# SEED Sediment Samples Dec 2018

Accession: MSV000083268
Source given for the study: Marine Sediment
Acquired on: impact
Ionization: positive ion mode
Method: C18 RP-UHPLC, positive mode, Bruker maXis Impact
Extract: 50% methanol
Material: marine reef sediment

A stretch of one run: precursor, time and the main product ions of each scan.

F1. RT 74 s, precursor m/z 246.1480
  (84.9607,31)
  (96.0800,98)
  (114.0903,96)
  (133.0632,200)
  (136.0720,1000)
  (137.0756,34)
  (142.0693,384)
  (151.0741,992)
  (152.0373,263)
  (154.0823,39)
  (160.0796,474)
  (170.0482,274)
  (171.0500,32)
  (188.0567,263)
  (206.0687,118)
  (207.0720,32)

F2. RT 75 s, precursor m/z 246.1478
  (96.0795,84)
  (114.0904,81)
  (133.0631,206)
  (136.0722,1000)
  (142.0690,319)
  (151.0742,792)
  (152.0367,261)
  (152.0723,33)
  (160.0802,519)
  (170.0481,418)
  (188.0584,282)
  (199.1115,85)
  (206.0689,106)

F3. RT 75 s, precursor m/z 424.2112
  (84.9584,40)
  (152.0371,34)
  (170.0479,55)
  (188.0577,43)
  (198.0427,934)
  (199.0464,69)
  (216.0537,1000)
  (217.0557,94)
  (234.0640,321)
  (265.1215,54)
  (283.1321,94)
  (301.1435,57)
  (311.1273,387)
  (312.1298,71)
  (329.1378,90)

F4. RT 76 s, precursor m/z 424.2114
  (84.9586,46)
  (152.0375,53)
  (170.0483,90)
  (188.0579,44)
  (198.0428,959)
  (199.0461,60)
  (216.0534,1000)
  (217.0564,82)
  (234.0644,341)
  (235.0690,31)
  (265.1203,86)
  (283.1333,94)
  (301.1428,95)
  (311.1277,379)
  (312.1302,70)
  (329.1384,135)

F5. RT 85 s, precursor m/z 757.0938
  (136.0726,158)
  (644.0097,1000)
  (645.0109,194)
  (646.0248,31)

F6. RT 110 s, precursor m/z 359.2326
  (202.1007,50)
  (209.1626,47)
  (237.1426,151)
  (246.1479,1000)
  (249.1564,701)
  (250.1609,49)
  (265.1216,252)
  (283.1324,142)
  (301.1449,151)
  (311.1266,89)

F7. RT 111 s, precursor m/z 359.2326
  (139.0863,43)
  (191.1532,37)
  (202.1033,56)
  (209.1634,67)
  (211.1078,51)
  (237.1434,243)
  (246.1474,911)
  (247.1492,56)
  (248.1455,77)
  (249.1563,1000)
  (250.1584,70)
  (255.1504,33)
  (265.1223,170)
  (283.1314,402)
  (284.1333,35)
  (285.1332,31)
  (301.1418,164)
  (302.1483,69)
  (311.1299,59)
  (329.1389,65)

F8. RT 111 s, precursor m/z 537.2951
  (249.1556,55)
  (265.1229,161)
  (283.1333,148)
  (301.1420,157)
  (311.1270,1000)
  (312.1312,155)
  (329.1364,689)
  (330.1388,103)
  (491.2916,176)
  (492.2876,47)

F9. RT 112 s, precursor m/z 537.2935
  (164.9209,32)
  (249.1557,66)
  (265.1247,148)
  (266.1192,35)
  (283.1317,188)
  (301.1434,198)
  (302.1502,44)
  (311.1282,1000)
  (312.1287,106)
  (329.1366,572)
  (330.1430,92)
  (491.2905,209)
  (492.2898,41)

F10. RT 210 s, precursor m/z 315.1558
  (145.0163,474)
  (160.0584,121)
  (161.0648,294)
  (163.0288,165)
  (174.0737,202)
  (178.8892,135)
  (183.0829,140)
  (189.0405,728)
  (196.0856,330)
  (205.0899,208)
  (207.0517,268)
  (218.0980,118)
  (233.0671,668)
  (240.1116,199)
  (249.1156,124)
  (251.0827,265)
  (277.0956,355)
  (293.1412,461)
  (315.1547,1000)

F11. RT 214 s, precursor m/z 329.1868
  (89.0589,1000)
  (133.0835,680)
  (177.1101,422)
  (217.0974,174)

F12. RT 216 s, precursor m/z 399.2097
  (89.0590,260)
  (399.2053,1000)

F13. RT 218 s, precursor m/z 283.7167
  (96.0799,113)
  (113.1065,76)
  (114.0903,1000)
  (115.0935,63)
  (209.1635,241)
  (226.1905,60)
  (227.1742,90)
  (228.1582,56)

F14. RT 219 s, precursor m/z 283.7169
  (96.0797,137)
  (113.1062,68)
  (114.0902,1000)
  (115.0936,63)
  (209.1637,152)
  (226.1903,33)
  (227.1744,59)
  (228.1588,38)

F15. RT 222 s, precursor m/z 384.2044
  (89.0603,37)
  (133.0852,30)
  (144.0759,35)
  (161.0626,19)
  (174.0729,17)
  (177.1071,68)
  (181.0318,17)
  (189.0392,28)
  (233.0688,20)
  (251.0750,19)
  (321.1199,17)
  (331.1717,18)
  (381.6972,46)
  (382.1964,41)
  (384.2035,1000)

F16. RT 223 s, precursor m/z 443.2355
  (233.0603,61)
  (261.1245,68)
  (349.1812,141)
  (393.2152,59)
  (440.2272,200)
  (440.7296,57)
  (443.2356,1000)

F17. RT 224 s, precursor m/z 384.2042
  (133.0844,154)
  (227.1074,154)
  (322.1444,143)
  (384.2047,1000)

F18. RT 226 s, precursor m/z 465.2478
  (199.1327,35)
  (440.2298,56)
  (462.2443,127)
  (462.7416,83)
  (463.2430,68)
  (463.3268,624)
  (465.2480,1000)

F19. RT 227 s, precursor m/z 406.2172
  (405.2110,106)
  (405.2517,130)
  (406.2192,1000)

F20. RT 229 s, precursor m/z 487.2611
  (89.0593,70)
  (133.0833,25)
  (187.1023,21)
  (189.0436,22)
  (265.0799,24)
  (304.1215,18)
  (305.1504,41)
  (307.1137,23)
  (349.1820,24)
  (361.1858,18)
  (393.2054,26)
  (405.2084,30)
  (449.2419,21)
  (462.2383,33)
  (462.7491,19)
  (484.2499,124)
  (484.7530,124)
  (485.2536,44)
  (487.2610,1000)

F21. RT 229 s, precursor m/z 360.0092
  (96.0801,343)
  (114.0899,122)
  (156.1088,125)
  (228.1406,209)
  (237.1425,1000)
  (238.1495,173)
  (239.1383,122)
  (246.1456,542)
  (265.1187,184)
  (282.1461,156)
  (283.1307,179)
  (285.1808,115)
  (293.6849,970)
  (294.1867,650)
  (294.6806,142)
  (302.6900,205)
  (303.1884,125)
  (332.2112,243)
  (341.2196,309)
  (350.2270,858)
  (350.7285,349)

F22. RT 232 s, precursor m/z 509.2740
  (481.2695,46)
  (484.2464,31)
  (506.2618,70)
  (506.7666,87)
  (507.2702,47)
  (509.2727,1000)

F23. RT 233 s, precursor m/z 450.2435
  (89.0604,43)
  (133.0863,36)
  (162.9183,35)
  (277.0972,43)
  (447.2333,80)
  (447.7346,100)
  (448.2369,29)
  (450.2434,1000)

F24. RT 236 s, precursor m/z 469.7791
  (89.0580,1000)
  (133.0852,993)
  (177.1083,500)

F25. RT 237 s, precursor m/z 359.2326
  (160.0865,26)
  (166.1623,21)
  (187.1009,21)
  (196.1022,24)
  (209.1629,22)
  (210.1253,18)
  (211.1095,19)
  (228.1412,68)
  (236.1365,25)
  (237.1415,182)
  (246.1501,23)
  (257.1649,22)
  (269.1759,36)
  (277.6916,23)
  (278.1820,48)
  (287.6834,23)
  (290.1201,36)
  (295.7013,23)
  (296.7004,21)
  (299.1922,28)
  (299.6905,18)
  (300.1933,46)
  (310.7029,19)
  (318.7109,39)
  (323.2137,56)
  (323.7131,52)
  (332.2156,166)
  (332.7161,62)
  (341.2212,387)
  (341.7233,106)
  (342.2280,38)
  (350.2274,584)
  (350.7281,297)
  (351.2328,62)
  (355.1735,22)
  (359.2320,1000)

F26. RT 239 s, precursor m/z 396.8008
  (96.0804,75)
  (97.0833,39)
  (113.1053,116)
  (114.0903,1000)
  (115.0931,92)
  (187.1309,53)
  (209.1631,330)
  (210.1639,72)
  (226.1913,239)
  (227.1729,117)
  (228.1587,104)
  (322.2476,114)
  (323.2477,71)
  (339.2737,67)
  (340.2722,43)
  (341.2426,46)
  (387.7991,47)

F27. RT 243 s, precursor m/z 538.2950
  (89.0592,26)
  (282.9542,22)
  (535.3012,23)
  (538.2957,1000)

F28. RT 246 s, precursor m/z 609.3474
  (567.3026,54)
  (606.3392,127)
  (609.3444,1000)

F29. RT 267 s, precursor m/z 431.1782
  (124.9364,139)
  (185.1138,39)
  (287.0629,122)
  (288.0657,11)
  (375.1164,6)
  (431.1777,1000)

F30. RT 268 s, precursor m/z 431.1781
  (124.9365,190)
  (185.1143,49)
  (287.0623,149)
  (288.0665,16)
  (375.1176,6)
  (431.1782,1000)

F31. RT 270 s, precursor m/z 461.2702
  (459.2612,1000)

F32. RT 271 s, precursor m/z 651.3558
  (649.3437,18)
  (651.3561,1000)

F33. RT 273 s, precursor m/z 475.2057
  (124.9341,48)
  (229.1389,63)
  (287.0631,39)
  (331.0858,50)
  (475.2036,1000)

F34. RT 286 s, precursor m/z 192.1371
  (91.0534,775)
  (92.0575,36)
  (107.0486,76)
  (109.0630,49)
  (119.0484,1000)
  (120.0517,66)
  (135.0432,101)
  (192.1355,123)

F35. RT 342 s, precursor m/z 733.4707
  (216.9220,23)
  (323.2581,26)
  (730.4375,25)
  (731.4443,26)
  (733.4702,1000)

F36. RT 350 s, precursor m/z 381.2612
  (121.0605,22)
  (171.0619,595)
  (172.0648,44)
  (173.0765,147)
  (381.2618,1000)

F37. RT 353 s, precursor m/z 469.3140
  (171.0619,72)
  (259.1148,566)
  (260.1187,66)
  (261.1273,38)
  (321.2365,25)
  (363.2415,23)
  (365.2636,23)
  (467.3013,119)
  (469.3153,1000)

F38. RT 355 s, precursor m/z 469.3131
  (171.0618,75)
  (173.0767,27)
  (215.0883,66)
  (217.1057,17)
  (259.1137,419)
  (260.1183,50)
  (261.1290,28)
  (409.2874,13)
  (467.2957,45)
  (469.3127,1000)

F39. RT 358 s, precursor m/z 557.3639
  (215.0859,46)
  (226.9458,26)
  (303.1388,31)
  (555.3522,756)
  (557.3666,1000)

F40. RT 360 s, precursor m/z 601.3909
  (194.9336,23)
  (598.3387,28)
  (599.2915,21)
  (599.3772,480)
  (601.3909,1000)
